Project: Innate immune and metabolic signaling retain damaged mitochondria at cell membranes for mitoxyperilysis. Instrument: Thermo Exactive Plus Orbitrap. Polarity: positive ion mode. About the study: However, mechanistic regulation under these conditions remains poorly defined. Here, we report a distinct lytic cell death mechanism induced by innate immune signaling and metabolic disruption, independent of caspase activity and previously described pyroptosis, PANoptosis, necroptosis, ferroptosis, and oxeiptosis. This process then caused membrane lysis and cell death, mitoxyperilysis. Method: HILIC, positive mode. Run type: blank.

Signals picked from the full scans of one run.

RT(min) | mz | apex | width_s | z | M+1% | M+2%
42.11 | 214.1798 | 1.7e5 | 10 | - | - | -
42.11 | 223.1688 | 1.7e5 | 17 | - | - | -
42.11 | 237.1843 | 1.6e5 | 29 | - | - | -
42.11 | 191.1639 | 1.3e5 | 39 | - | - | -
42.11 | 151.1481 | 1.2e5 | 209 | - | - | -
42.11 | 239.1637 | 1.2e5 | 19 | - | - | -
42.11 | 193.1585 | 1.1e5 | 39 | - | - | -
42.11 | 253.1792 | 1.1e5 | 49 | - | - | -
42.11 | 161.1324 | 1.1e5 | 73 | - | - | -
42.11 | 255.1948 | 1.0e5 | 56 | - | - | -
42.11 | 207.1740 | 1.0e5 | 27 | - | - | -
42.11 | 175.1478 | 1.0e5 | 73 | - | - | -
42.11 | 221.1532 | 9.5e4 | 95 | - | - | -
42.11 | 189.1636 | 9.0e4 | 44 | - | - | -
42.11 | 198.1486 | 9.0e4 | 10 | - | - | -
42.11 | 170.1172 | 8.6e4 | 15 | - | - | -
42.11 | 130.1226 | 8.5e4 | 75 | - | - | -
42.11 | 203.1428 | 7.5e4 | 850 | - | - | -
42.15 | 103.0865 | 1.5e6 | 7 | - | - | -
42.15 | 111.0916 | 1.5e6 | 154 | - | - | -
42.15 | 199.0010 | 1.3e6 | 10 | - | - | -
42.15 | 114.0913 | 9.7e5 | 54 | 1 | 7 | -
42.15 | 119.0814 | 7.6e5 | 10 | - | - | -
42.15 | 158.1539 | 5.9e5 | 10 | - | - | -
42.15 | 128.1181 | 5.4e5 | 12 | - | - | -
42.15 | 163.0755 | 4.4e5 | 12 | - | - | -
42.15 | 200.9964 | 3.7e5 | 10 | - | - | -
42.15 | 336.3098 | 2.5e5 | 10 | - | - | -
42.15 | 172.1694 | 2.4e5 | 7 | - | - | -
42.15 | 304.2473 | 2.3e5 | 15 | - | - | -
42.15 | 151.0964 | 2.0e5 | 15 | - | - | -
42.15 | 394.3516 | 2.0e5 | 15 | - | - | -
42.15 | 350.3253 | 1.9e5 | 10 | - | - | -
42.15 | 209.1533 | 1.8e5 | 19 | - | - | -
42.15 | 144.1382 | 1.7e5 | 10 | - | - | -
42.15 | 122.0712 | 1.7e5 | 22 | - | - | -
42.15 | 287.2209 | 1.6e5 | 15 | - | - | -
42.15 | 164.1067 | 1.3e5 | 15 | - | - | -
42.15 | 251.1999 | 1.3e5 | 80 | - | - | -
42.15 | 156.0766 | 1.3e5 | 17 | - | - | -
42.15 | 319.2833 | 1.2e5 | 10 | - | - | -
42.15 | 249.1842 | 1.2e5 | 34 | - | - | -
42.15 | 438.3779 | 1.1e5 | 12 | - | - | -
42.15 | 153.1022 | 1.0e5 | 17 | - | - | -
42.15 | 312.2524 | 9.4e4 | 15 | - | - | -
42.15 | 210.1486 | 9.4e4 | 12 | - | - | -
42.15 | 408.3671 | 8.4e4 | 10 | - | - | -
42.15 | 222.1485 | 8.0e4 | 12 | - | - | -
42.15 | 182.1174 | 7.7e4 | 10 | - | - | -
42.19 | 279.1583 | 8.6e5 | 12 | 1 | 17 | -
42.19 | 208.1693 | 7.2e5 | 10 | - | - | -
42.19 | 290.2682 | 5.0e5 | 10 | - | - | -
42.19 | 205.0857 | 3.3e5 | 12 | - | - | -
42.19 | 324.2159 | 1.6e5 | 10 | - | - | -
42.19 | 364.3411 | 1.3e5 | 12 | - | - | -
42.19 | 378.3567 | 1.1e5 | 10 | - | - | -
42.19 | 275.2573 | 9.8e4 | 10 | - | - | -
42.19 | 192.1380 | 9.7e4 | 10 | - | - | -
42.19 | 205.1585 | 8.9e4 | 17 | - | - | -
42.19 | 219.1739 | 8.6e4 | 355 | - | - | -
42.19 | 273.1842 | 7.7e4 | 10 | - | - | -
42.19 | 140.1069 | 7.5e4 | 51 | - | - | -
42.23 | 219.0471 | 1.2e6 | 10 | - | - | -
42.23 | 236.0735 | 4.7e5 | 10 | - | - | -
42.23 | 288.2525 | 2.6e5 | 12 | - | - | -
42.23 | 328.2657 | 2.2e5 | 15 | - | - | -
42.23 | 184.1806 | 1.4e5 | 32 | - | - | -
42.23 | 138.0912 | 1.3e5 | 41 | - | - | -
42.23 | 179.1176 | 1.3e5 | 10 | - | - | -
42.23 | 420.3304 | 1.3e5 | 17 | - | - | -
42.23 | 152.1069 | 1.0e5 | 20 | - | - | -
42.23 | 191.1428 | 9.5e4 | 15 | - | - | -
42.27 | 225.1957 | 1.0e5 | 12 | - | - | -
42.27 | 191.1176 | 8.2e4 | 12 | - | - | -
42.31 | 205.1333 | 1.9e5 | 12 | - | - | -
42.31 | 422.1943 | 7.7e4 | 63 | - | - | -
42.35 | 244.2265 | 1.1e5 | 10 | - | - | -
42.35 | 235.1800 | 9.7e4 | 12 | - | - | -
42.35 | 272.2576 | 9.6e4 | 17 | - | - | -
42.35 | 207.1489 | 8.8e4 | 12 | - | - | -
42.47 | 125.1072 | 1.5e6 | 20 | 1 | 9 | -
42.47 | 163.1885 | 1.2e5 | 27 | - | - | -
42.47 | 269.2217 | 1.1e5 | 7 | - | - | -
42.47 | 316.2109 | 1.0e5 | 12 | - | - | -
42.47 | 565.9099 | 7.9e4 | 178 | - | - | -
42.52 | 163.0776 | 1.6e5 | 32 | - | - | -
42.52 | 173.1073 | 8.4e4 | 22 | - | - | -
42.56 | 212.2005 | 1.5e5 | 15 | - | - | -
42.56 | 338.3407 | 1.4e5 | 24 | 1 | 27 | -
42.56 | 198.1851 | 1.4e5 | 17 | - | - | -
42.56 | 226.2161 | 1.4e5 | 15 | - | - | -
42.60 | 184.1694 | 2.0e5 | 17 | - | - | -
42.60 | 170.1538 | 1.7e5 | 24 | - | - | -
42.64 | 196.1442 | 1.5e5 | 59 | - | - | -
42.64 | 156.1383 | 1.4e5 | 37 | - | - | -
42.68 | 572.9146 | 9.5e4 | 46 | - | - | -
42.72 | 368.1350 | 8.8e4 | 42 | - | - | -
42.72 | 182.1287 | 8.1e4 | 63 | - | - | -
42.72 | 266.2220 | 7.7e4 | 12 | - | - | -
42.76 | 238.1908 | 6.6e5 | 12 | 1 | 15 | -
